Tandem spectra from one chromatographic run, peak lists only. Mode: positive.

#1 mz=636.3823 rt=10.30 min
[
431.2387 : 999
375.2012 : 880
433.2398 : 854
373.2028 : 743
389.2133 : 732
489.2745 : 714
431.7448 : 708
402.2229 : 694
467.2631 : 691
460.2561 : 663
505.2900 : 651
380.2092 : 637
447.2521 : 604
117.0799 : 568
402.7224 : 537
438.2470 : 529
409.2299 : 524
460.7591 : 484
351.1900 : 460
313.1715 : 455
489.7760 : 450
518.2968 : 447
409.7284 : 427
371.2077 : 410
317.1642 : 391
175.1171 : 372
342.1889 : 365
438.7459 : 360
]

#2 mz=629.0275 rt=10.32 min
[
629.0269 : 999
447.2446 : 36
389.2096 : 30
505.2832 : 25
313.1667 : 25
621.3502 : 25
467.2582 : 23
563.3156 : 18
117.0783 : 17
438.2394 : 16
627.3439 : 16
409.2236 : 16
186.1031 : 14
371.1999 : 14
108.0734 : 13
503.2640 : 12
496.7758 : 12
496.2743 : 12
137.0922 : 12
506.2952 : 11
115.0633 : 10
438.7418 : 10
564.3204 : 10
331.1761 : 10
380.2037 : 9
]

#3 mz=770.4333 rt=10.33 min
[
770.4340 : 999
721.7379 : 98
721.4113 : 53
722.0745 : 45
460.2534 : 26
722.4094 : 26
706.7311 : 23
707.0686 : 22
117.0789 : 22
477.2561 : 21
391.1935 : 20
175.1123 : 19
388.7058 : 18
643.3644 : 18
692.4002 : 18
723.4175 : 18
623.3185 : 17
551.2812 : 16
403.2065 : 16
722.7421 : 16
490.2569 : 15
507.2607 : 15
692.0584 : 15
453.7397 : 15
333.1512 : 15
709.3932 : 15
267.1425 : 14
692.0780 : 14
]

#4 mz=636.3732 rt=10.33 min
[
433.2313 : 999
447.2453 : 857
389.2123 : 628
117.0782 : 572
375.1961 : 554
549.2964 : 524
409.2226 : 515
431.2296 : 490
603.3485 : 457
467.2578 : 452
402.2195 : 449
438.2408 : 443
467.7548 : 430
380.2050 : 422
505.2765 : 419
371.2027 : 410
460.2520 : 409
431.7333 : 406
175.1137 : 398
313.1641 : 391
489.2667 : 385
331.1718 : 383
351.1879 : 364
344.1766 : 358
380.7030 : 344
487.2623 : 341
547.3033 : 332
576.3187 : 328
]

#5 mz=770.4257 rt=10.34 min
[
770.4261 : 999
722.0685 : 43
721.3993 : 29
721.7397 : 24
692.3832 : 21
396.1937 : 20
519.2625 : 19
577.3006 : 18
706.7268 : 18
133.0688 : 17
453.2364 : 16
117.0785 : 16
433.2283 : 15
197.0899 : 15
507.2560 : 15
403.1968 : 14
157.1036 : 14
402.2135 : 14
692.0579 : 13
173.0749 : 13
389.1996 : 13
652.3342 : 13
377.1744 : 13
468.2477 : 13
621.3397 : 13
607.3363 : 12
533.2817 : 12
87.0334 : 12
]

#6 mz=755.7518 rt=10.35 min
[
755.7534 : 999
707.0594 : 81
707.3926 : 61
706.7210 : 44
707.7277 : 33
753.4137 : 24
117.0787 : 23
482.7500 : 19
417.2098 : 17
692.3846 : 17
490.2563 : 15
504.2629 : 15
477.2491 : 14
391.1836 : 14
424.7249 : 14
739.3937 : 14
177.0929 : 13
700.3581 : 13
677.3696 : 12
446.7320 : 12
709.3804 : 12
447.2414 : 12
692.0560 : 11
405.1979 : 11
702.0558 : 11
361.1767 : 10
637.3384 : 10
708.7389 : 10
]

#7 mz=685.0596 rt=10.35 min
[
446.2322 : 999
388.1983 : 912
389.2044 : 800
417.2157 : 798
643.3594 : 696
447.2406 : 686
505.2731 : 650
679.3781 : 646
475.2465 : 630
117.0767 : 590
133.0706 : 577
629.0132 : 569
438.2332 : 539
359.1826 : 517
388.6926 : 513
628.6865 : 506
347.1599 : 503
409.7190 : 453
475.7475 : 452
417.7224 : 435
371.1943 : 425
496.2739 : 424
533.2860 : 424
504.2674 : 420
419.2127 : 382
463.2327 : 372
330.1626 : 369
562.3021 : 368
]

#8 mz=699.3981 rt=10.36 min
[
677.7115 : 999
678.0450 : 845
497.2612 : 809
439.2223 : 797
677.3738 : 785
468.2466 : 629
643.6964 : 629
438.2375 : 621
496.2685 : 610
467.2499 : 552
697.3739 : 549
643.3603 : 542
563.3153 : 477
410.2118 : 458
447.2376 : 441
380.1971 : 428
497.7685 : 425
409.2221 : 424
352.1757 : 420
333.1483 : 417
175.1113 : 411
678.3793 : 393
628.6903 : 373
117.0786 : 370
699.3923 : 344
697.7087 : 339
177.0925 : 335
439.7234 : 335
]

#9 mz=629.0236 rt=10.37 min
[
629.0235 : 999
447.2409 : 27
621.3461 : 22
389.2072 : 21
563.3115 : 17
505.2742 : 16
467.2539 : 12
409.2209 : 10
496.2703 : 10
380.1999 : 10
117.0776 : 9
313.1604 : 8
496.7716 : 8
331.1714 : 8
351.1843 : 7
438.2371 : 7
233.1467 : 7
622.3533 : 7
371.1960 : 7
525.2897 : 5
448.2444 : 5
467.7587 : 5
]

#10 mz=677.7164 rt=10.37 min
[
677.7158 : 999
447.2426 : 19
675.3609 : 16
674.8611 : 15
389.2072 : 15
366.1908 : 14
621.3477 : 14
477.2501 : 13
629.3550 : 13
409.2201 : 12
117.0788 : 12
505.2743 : 12
629.0219 : 11
453.2403 : 11
233.1474 : 11
186.1048 : 10
409.7223 : 10
380.2009 : 10
482.7675 : 10
371.1996 : 9
651.3514 : 9
628.6902 : 9
395.2085 : 9
482.2575 : 9
496.2732 : 9
175.1128 : 8
108.0728 : 8
540.7944 : 8
]

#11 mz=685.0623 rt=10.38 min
[
417.2134 : 999
475.2513 : 643
446.2350 : 634
389.2045 : 618
504.2683 : 555
438.2350 : 550
463.2333 : 509
447.2408 : 503
629.0200 : 476
380.2004 : 475
388.1979 : 453
628.6887 : 449
405.2026 : 430
175.1125 : 420
563.3121 : 420
467.2547 : 410
417.7185 : 408
475.7540 : 398
117.0778 : 390
629.3588 : 376
496.2690 : 351
380.7006 : 347
409.2201 : 347
99.0698 : 331
482.2628 : 329
503.2567 : 328
351.1853 : 325
561.2979 : 323
]

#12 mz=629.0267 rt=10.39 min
[
629.0267 : 999
447.2446 : 22
505.2805 : 18
621.3523 : 18
563.3132 : 17
389.2097 : 15
467.2583 : 12
371.2005 : 10
438.2399 : 9
117.0770 : 8
380.7054 : 8
380.2065 : 8
409.2242 : 8
390.2109 : 7
467.7604 : 7
496.2768 : 7
448.2491 : 7
622.3562 : 7
429.2374 : 6
]

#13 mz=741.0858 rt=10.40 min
[
741.0867 : 999
692.3895 : 51
692.7239 : 32
692.0555 : 25
693.0638 : 24
446.2359 : 22
115.0625 : 18
497.2599 : 18
504.2738 : 15
628.6955 : 13
475.2579 : 13
133.0692 : 12
461.2469 : 12
463.2426 : 12
417.2143 : 12
389.2066 : 12
432.7162 : 11
453.2384 : 11
695.3831 : 11
677.3857 : 11
490.2554 : 11
505.2748 : 11
737.4127 : 11
738.4133 : 11
363.1580 : 10
663.3756 : 10
410.2133 : 10
491.2607 : 10
]

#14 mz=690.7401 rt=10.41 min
[
687.0431 : 999
417.2233 : 781
447.2463 : 755
505.2786 : 722
533.2851 : 715
475.2534 : 696
389.2074 : 667
679.3829 : 657
117.0789 : 597
687.3787 : 585
687.7125 : 578
563.3132 : 564
438.2403 : 543
186.1050 : 542
409.2149 : 537
680.3804 : 495
643.3623 : 484
621.3508 : 479
133.0719 : 444
475.7583 : 431
405.1991 : 416
504.2670 : 407
]

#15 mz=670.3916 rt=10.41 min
[
453.2439 : 999
447.2451 : 828
424.2240 : 676
389.2072 : 629
395.2076 : 545
380.2025 : 514
482.2607 : 479
366.1896 : 465
117.0770 : 460
409.2207 : 451
438.2435 : 425
419.2155 : 414
482.7606 : 399
629.0282 : 394
351.1841 : 386
424.7243 : 335
489.2576 : 322
628.6877 : 308
511.2782 : 304
505.2784 : 303
361.1833 : 292
496.2723 : 270
395.7069 : 263
429.2386 : 260
593.3270 : 260
540.2993 : 259
175.1146 : 257
467.7624 : 252
]

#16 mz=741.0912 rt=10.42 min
[
741.0916 : 999
692.7281 : 21
692.3967 : 20
677.3835 : 19
692.0591 : 17
693.0649 : 15
417.2200 : 12
489.2735 : 11
739.4143 : 11
505.2861 : 10
453.7505 : 10
723.4051 : 10
679.3932 : 10
447.2475 : 10
511.2971 : 9
548.3051 : 9
438.2494 : 9
737.4231 : 9
518.2856 : 9
439.2435 : 9
738.4408 : 8
475.2556 : 8
453.2471 : 8
526.2988 : 8
389.2141 : 8
351.1838 : 8
621.3557 : 8
663.3932 : 8
]

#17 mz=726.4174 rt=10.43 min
[
726.4160 : 999
678.0553 : 95
677.7219 : 70
677.3901 : 43
678.3893 : 43
723.4122 : 23
419.2177 : 22
366.1945 : 21
689.3831 : 21
453.2451 : 19
651.3592 : 18
724.4266 : 17
447.2489 : 17
711.3962 : 17
352.1777 : 17
424.2270 : 16
678.7227 : 16
117.0812 : 16
663.3767 : 16
468.2548 : 15
482.7639 : 14
723.7597 : 14
408.2173 : 14
395.2138 : 14
446.7424 : 14
410.2149 : 13
233.1543 : 13
361.1794 : 13
]

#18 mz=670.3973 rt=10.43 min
[
117.0789 : 999
424.2282 : 709
366.1917 : 661
395.2141 : 635
409.2273 : 615
447.2456 : 560
460.2547 : 547
380.2093 : 541
361.1817 : 535
453.2462 : 535
438.2429 : 522
477.2559 : 494
453.7470 : 471
389.2108 : 460
540.2993 : 443
175.1154 : 430
233.1527 : 421
371.2032 : 410
628.6921 : 402
433.2328 : 395
482.2659 : 392
419.2202 : 389
366.6965 : 371
299.1555 : 362
467.2640 : 351
313.1686 : 334
489.2725 : 332
395.7111 : 330
]

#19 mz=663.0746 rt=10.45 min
[
663.0750 : 999
447.2650 : 21
505.3028 : 15
467.2811 : 13
431.2509 : 13
115.0692 : 13
179.1041 : 12
491.2904 : 11
549.3257 : 10
433.2560 : 10
621.3744 : 10
375.2092 : 10
371.2166 : 9
117.0837 : 9
380.7305 : 9
518.3126 : 8
389.2255 : 8
503.2921 : 8
496.2964 : 7
108.0789 : 7
438.2593 : 7
431.7500 : 7
]

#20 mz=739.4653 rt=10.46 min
[
735.7684 : 999
736.1122 : 913
490.2784 : 673
389.2256 : 661
692.0847 : 607
117.0837 : 571
736.4442 : 562
679.4188 : 540
403.2214 : 516
438.2633 : 503
467.2733 : 485
692.4258 : 485
447.2692 : 472
692.7584 : 457
157.1127 : 430
737.4503 : 417
621.3790 : 411
432.7435 : 410
519.3014 : 402
186.1117 : 376
319.1527 : 370
461.7603 : 370
548.3177 : 367
151.0735 : 363
505.2986 : 363
735.9998 : 348
725.4250 : 345
496.2952 : 332
]

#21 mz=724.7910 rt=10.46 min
[
677.7467 : 999
677.4106 : 848
678.0836 : 732
678.4135 : 344
721.4283 : 317
721.7671 : 297
447.2649 : 286
117.0840 : 280
439.2482 : 265
722.1050 : 262
351.2003 : 259
380.2190 : 236
419.2343 : 230
402.2277 : 208
417.2404 : 202
721.1033 : 201
313.1830 : 195
679.4127 : 188
555.3210 : 186
352.1903 : 180
496.2885 : 176
405.2195 : 175
460.2707 : 175
410.2275 : 174
504.2898 : 174
563.3356 : 174
681.3991 : 169
449.2498 : 161
]

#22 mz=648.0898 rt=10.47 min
[
648.0887 : 999
505.3251 : 42
447.2802 : 35
629.0729 : 33
117.0873 : 32
389.2376 : 31
115.0699 : 26
438.2798 : 23
621.4042 : 23
186.1190 : 23
175.1280 : 22
351.2129 : 20
108.0800 : 20
467.2965 : 20
467.7963 : 19
409.2538 : 18
525.3318 : 17
380.2324 : 17
313.1872 : 16
563.3588 : 16
233.1683 : 14
628.7435 : 14
645.4109 : 14
583.8861 : 13
646.4026 : 13
496.8183 : 12
244.1627 : 12
496.3152 : 12
]

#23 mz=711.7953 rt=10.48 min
[
711.7951 : 999
663.4320 : 72
663.0974 : 47
662.7620 : 37
663.7671 : 35
692.1094 : 25
447.2827 : 18
402.2514 : 16
664.4308 : 16
504.3128 : 15
607.3769 : 15
491.3093 : 14
117.0875 : 14
453.2772 : 14
693.1213 : 14
477.2876 : 13
448.2738 : 13
562.3528 : 13
709.7951 : 13
667.6706 : 13
692.4559 : 12
708.1107 : 12
664.0897 : 12
709.7154 : 12
453.7858 : 11
175.1289 : 11
605.3704 : 11
]

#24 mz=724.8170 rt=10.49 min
[
677.4344 : 999
721.4580 : 612
439.2640 : 597
447.2806 : 594
678.1083 : 564
721.7944 : 542
410.2459 : 506
505.3196 : 491
677.7717 : 485
679.4470 : 485
468.2859 : 479
621.3986 : 468
497.3046 : 420
721.1316 : 419
563.3615 : 415
468.7843 : 414
438.2758 : 376
186.1194 : 371
467.2911 : 356
409.2515 : 325
381.2257 : 321
678.4388 : 315
681.4215 : 301
498.3096 : 293
722.1359 : 290
584.3672 : 287
]

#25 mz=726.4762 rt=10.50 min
[
726.4767 : 999
447.2835 : 12
380.2380 : 11
526.3260 : 9
381.2299 : 9
438.2756 : 9
389.2417 : 8
391.2219 : 8
410.2500 : 8
497.3140 : 8
505.3263 : 8
475.2950 : 8
621.4077 : 8
117.0886 : 8
439.2684 : 7
623.3860 : 7
438.7778 : 6
679.4489 : 6
409.2585 : 6
375.2313 : 6
678.1083 : 6
390.2456 : 6
563.3666 : 6
449.2595 : 6
371.2348 : 6
648.0887 : 6
555.3510 : 5
431.2728 : 5
]

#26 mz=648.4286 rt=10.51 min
[
648.4293 : 999
389.2444 : 25
447.2847 : 24
467.2986 : 23
621.4036 : 21
505.3238 : 21
409.2566 : 19
233.1704 : 17
563.3638 : 16
117.0881 : 16
645.6593 : 16
438.2801 : 14
409.7590 : 14
496.3203 : 14
351.2169 : 14
554.3646 : 12
313.1908 : 11
380.2376 : 11
175.1297 : 11
525.3398 : 11
380.7398 : 11
186.1229 : 11
371.2348 : 10
506.3277 : 9
448.2839 : 8
108.0832 : 7
331.2074 : 7
255.1515 : 7
]

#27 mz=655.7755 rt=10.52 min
[
375.2272 : 999
460.2907 : 905
447.2830 : 840
431.2703 : 796
389.2432 : 629
402.2508 : 610
380.2385 : 598
373.2296 : 591
438.2773 : 498
409.2601 : 466
496.3202 : 436
607.3881 : 432
351.2179 : 431
175.1272 : 409
431.7735 : 400
505.3249 : 400
547.3491 : 379
433.2689 : 354
117.0885 : 336
331.2021 : 331
460.7892 : 321
525.3466 : 310
467.2990 : 307
491.3095 : 294
438.7783 : 291
518.3309 : 291
554.8658 : 288
299.1763 : 284
]

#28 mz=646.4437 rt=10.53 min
[
447.2853 : 999
389.2456 : 780
438.2806 : 775
621.4106 : 709
409.2614 : 639
563.3671 : 562
505.3235 : 537
467.3003 : 514
644.0907 : 497
117.0896 : 463
371.2331 : 425
380.2392 : 422
643.7561 : 376
313.1933 : 358
390.2475 : 348
331.2021 : 336
438.7821 : 331
429.2759 : 312
467.8006 : 281
496.8148 : 278
564.3709 : 278
342.2130 : 276
233.1683 : 264
]

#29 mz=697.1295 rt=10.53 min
[
697.1272 : 999
648.7658 : 64
648.4269 : 36
649.0970 : 25
648.0934 : 22
233.1714 : 20
453.2849 : 19
525.8329 : 19
380.2362 : 17
563.3647 : 16
117.0889 : 16
419.2563 : 16
679.4435 : 15
87.0413 : 15
482.3054 : 15
447.2903 : 14
115.0755 : 14
510.3100 : 14
649.4335 : 13
453.7874 : 13
366.2215 : 13
677.4383 : 12
108.0840 : 12
175.1280 : 12
424.2663 : 12
357.2243 : 12
569.3611 : 12
437.7707 : 12
]

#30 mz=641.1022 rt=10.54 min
[
438.2821 : 999
447.2849 : 905
389.2448 : 788
409.2608 : 730
467.3002 : 586
313.1940 : 539
331.2043 : 487
467.8045 : 457
380.2386 : 453
117.0886 : 443
525.3419 : 430
175.1278 : 406
438.7829 : 397
157.1006 : 352
233.1711 : 344
371.2337 : 338
621.4063 : 334
496.3223 : 326
505.3243 : 322
390.2466 : 305
554.3616 : 304
563.3679 : 277
409.7606 : 271
351.2204 : 246
603.4006 : 238
448.2891 : 224
545.3552 : 219
380.7411 : 197
]

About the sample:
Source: Mus musculus
Acquired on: maXis
Material: feces
Treatment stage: Post-treatment
Time: day after treatment: d18
Method: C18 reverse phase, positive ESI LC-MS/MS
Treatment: 6SL in drinking water
Keywords: Metabolomics
Accession: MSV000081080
